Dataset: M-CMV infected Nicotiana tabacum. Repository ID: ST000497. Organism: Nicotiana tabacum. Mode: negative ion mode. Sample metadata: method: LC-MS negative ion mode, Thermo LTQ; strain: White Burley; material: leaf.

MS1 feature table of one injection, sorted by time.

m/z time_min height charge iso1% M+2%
489.3 5.62 8.9e3 1 27 -
834.7 5.62 7.9e3 - - -
365.2 5.62 5.1e3 - - -
943.6 5.62 4.6e3 - - -
687.4 5.62 4.5e3 - - -
615.4 5.62 3.8e3 - - -
686.0 5.62 3.8e3 - - -
979.7 5.62 2.8e3 - - -
899.5 5.62 2.6e3 - - -
967.4 5.63 9.7e3 - - -
857.9 5.63 9.2e3 1 56 -
953.5 5.63 8.8e3 1 60 -
739.6 5.63 6.8e3 - - -
853.5 5.63 5.5e3 1 69 -
419.5 5.63 4.7e3 - - -
640.5 5.63 4.7e3 - - -
656.8 5.63 3.1e3 - - -
696.6 5.63 3.1e3 - - -
895.7 5.63 3.0e3 - - -
557.6 5.63 3.0e3 - - -
399.8 5.63 2.6e3 - - -
169.1 5.63 2.4e3 - - -
682.2 5.63 2.2e3 - - -
373.3 5.64 9.9e3 - - -
392.8 5.64 9.8e3 - - -
738.8 5.64 7.3e3 - - -
506.5 5.64 7.3e3 - - -
464.5 5.64 6.6e3 - - -
637.1 5.64 5.7e3 - - -
180.1 5.64 5.6e3 - - -
537.5 5.64 5.1e3 - - -
869.7 5.64 5.0e3 - - -
703.4 5.64 4.7e3 - - -
507.3 5.64 4.7e3 - - -
788.9 5.64 4.1e3 - - -
146.1 5.64 4.0e3 - - -
787.7 5.64 3.4e3 - - -
764.7 5.64 3.2e3 - - -
455.5 5.64 3.0e3 - - -
148.1 5.64 2.6e3 - - -
